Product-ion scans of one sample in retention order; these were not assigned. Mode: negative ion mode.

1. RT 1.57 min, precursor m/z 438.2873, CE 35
moz: [112.985,288.983,392.865,134.994,314.972,309.934,96.903,282.023]
int: [100,55,52,50,48,48,46,46]

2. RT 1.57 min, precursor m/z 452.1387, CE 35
moz: [128.034,272.076,112.985,168.066,192.066,200.055,452.138,254.066,447.040,240.938,400.073,176.819,79.055]
int: [100,83,72,65,59,53,51,49,31,30,30,29,28]

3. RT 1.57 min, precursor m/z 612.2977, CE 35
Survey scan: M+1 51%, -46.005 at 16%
moz: [112.985,177.930,301.362,308.038,306.197]
int: [100,17,17,16,15]

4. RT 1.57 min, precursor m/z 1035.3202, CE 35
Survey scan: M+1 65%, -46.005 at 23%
moz: [485.148,383.118,869.274,707.224,749.234,925.578,605.190,179.024,256.947,147.938,158.911,106.096,117.887]
int: [100,97,68,68,32,29,29,27,22,21,20,19,16]

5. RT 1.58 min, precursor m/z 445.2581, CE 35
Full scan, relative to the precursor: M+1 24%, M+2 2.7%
moz: [112.985,68.995,173.409]
int: [100,38,2]

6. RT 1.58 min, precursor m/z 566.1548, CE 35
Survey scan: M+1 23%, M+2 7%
moz: [566.155,162.807,175.172,106.936,169.120,109.918,91.057]
int: [100,9,9,8,8,8,7]

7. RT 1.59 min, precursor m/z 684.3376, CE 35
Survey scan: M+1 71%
moz: [112.985,106.044,188.119,593.610,424.311,634.693,635.181,193.032,323.305,179.056]
int: [100,8,8,7,7,7,7,7,7,6]

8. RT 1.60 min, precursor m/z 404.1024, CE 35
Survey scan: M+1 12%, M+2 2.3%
moz: [128.035,290.086,200.055,404.104,254.287,366.935,320.907]
int: [100,82,75,44,36,35,34]

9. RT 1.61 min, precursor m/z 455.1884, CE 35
moz: [112.985,68.995,289.052,221.066]
int: [100,24,2,2]

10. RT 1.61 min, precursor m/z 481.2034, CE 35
moz: [112.985,139.006,391.056,242.209,371.248,256.265,79.001]
int: [100,78,55,54,52,49,40]

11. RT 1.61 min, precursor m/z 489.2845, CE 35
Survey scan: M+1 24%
moz: [112.985,68.995,147.029,165.970,430.115,391.261,410.240]
int: [100,31,4,3,3,3,3]

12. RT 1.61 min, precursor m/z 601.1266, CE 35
moz: [96.959,601.134,94.903,165.003,128.079,475.073,147.975,85.023,198.215,171.998,80.916]
int: [100,11,8,8,7,7,7,7,7,7,7]

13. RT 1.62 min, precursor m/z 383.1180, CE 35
moz: [112.985,68.995,300.991,318.940,121.942]
int: [100,45,39,37,35]

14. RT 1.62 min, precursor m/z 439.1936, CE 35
moz: [96.959,96.969,112.985,282.124,401.358,88.897,108.858,87.003,122.021]
int: [100,14,9,3,3,3,3,3,2]

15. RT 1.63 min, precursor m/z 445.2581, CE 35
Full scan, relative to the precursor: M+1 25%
moz: [112.985,68.995,102.956,380.975]
int: [100,35,3,2]

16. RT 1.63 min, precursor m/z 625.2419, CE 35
moz: [112.985,579.286,523.805,293.176,539.175,174.048,175.201,229.199]
int: [100,80,31,30,28,27,26,25]

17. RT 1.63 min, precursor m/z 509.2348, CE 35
moz: [463.229,112.985,509.234,438.494,283.176,82.875,346.293]
int: [100,78,48,42,36,34,31]

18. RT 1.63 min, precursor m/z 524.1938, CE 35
moz: [112.985,136.158,273.092,244.877,431.857,147.128,186.179,74.022,105.994]
int: [100,11,11,10,10,10,10,10,10]

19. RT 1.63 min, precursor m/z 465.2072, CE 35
moz: [133.050,89.024,112.985,465.207,68.995,349.101,266.061,147.145,255.086]
int: [100,87,54,39,25,25,25,24,23]

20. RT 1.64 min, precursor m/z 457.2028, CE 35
moz: [112.985,68.995,411.198,411.235,113.988,367.179,114.989,326.231,79.950,123.063,326.804]
int: [100,26,24,10,8,8,8,7,6,6,6]

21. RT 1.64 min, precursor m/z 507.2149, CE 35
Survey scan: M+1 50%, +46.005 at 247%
moz: [96.959,165.040,112.985,164.947,175.097,165.068,469.275,164.927,106.102,122.955,89.024,93.028]
int: [100,83,49,46,42,36,33,31,30,27,26,23]

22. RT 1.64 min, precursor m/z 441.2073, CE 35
moz: [112.985,68.995,395.203,98.955,96.960,316.980,400.852,439.122,287.894]
int: [100,31,9,7,7,7,6,5,5]

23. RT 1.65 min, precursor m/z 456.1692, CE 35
moz: [112.985,68.995,410.202,290.056,113.988,289.053,410.239,175.187,366.177,247.307,314.214,321.123,216.800,106.107]
int: [100,17,13,11,9,5,5,3,3,3,3,3,3,3]

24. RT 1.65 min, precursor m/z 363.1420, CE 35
moz: [318.978,168.988,118.992,327.165,297.155,61.988]
int: [100,93,35,4,4,2]

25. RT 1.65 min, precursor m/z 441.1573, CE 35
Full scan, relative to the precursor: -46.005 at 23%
moz: [112.985,68.995,395.203,96.959,98.955,437.083,317.113,115.916,339.677]
int: [100,30,13,8,6,6,5,5,4]

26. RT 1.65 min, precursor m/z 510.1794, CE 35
moz: [330.235,112.985,329.231,464.223,171.101,136.094,118.036,71.101,129.172]
int: [100,73,29,18,12,11,10,10,9]

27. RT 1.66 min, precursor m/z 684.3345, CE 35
moz: [161.045,221.065,368.975,179.055,101.024,112.985,89.024,180.059,162.048,222.069,621.289,412.067,328.900,523.982,113.024]
int: [100,55,48,48,40,35,28,28,26,22,20,19,18,16,16]

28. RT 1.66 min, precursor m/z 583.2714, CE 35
moz: [517.240,547.251,537.268,112.985,297.155,368.973,279.147,281.198,296.016,458.771,91.037,361.834]
int: [100,96,81,60,55,47,46,44,43,41,41,38]

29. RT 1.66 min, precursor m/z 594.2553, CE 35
moz: [368.975,369.978,168.988,548.253,518.242,413.969,218.985,169.992,412.963,494.312,350.057,179.229,112.985,77.983,409.733,299.063,131.964,271.696]
int: [100,83,45,27,19,15,13,11,9,8,7,6,6,6,6,6,6,6]

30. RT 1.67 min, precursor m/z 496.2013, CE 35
moz: [164.071,112.985,311.221,450.236,393.111,139.820,93.032,346.120,194.159,161.857,458.207,299.120,205.978]
int: [100,76,48,29,27,23,23,23,22,22,22,21,21]

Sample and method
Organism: Homo sapiens
Mass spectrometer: Obitrap ID-X Tribrid
Clinical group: deceased body donor
Decomposition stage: Fresh
Method: HILIC, negative ESI, metabolomics
Material: tibial bone
Time: 2-10 days (fresh, pre-placement)
Dataset: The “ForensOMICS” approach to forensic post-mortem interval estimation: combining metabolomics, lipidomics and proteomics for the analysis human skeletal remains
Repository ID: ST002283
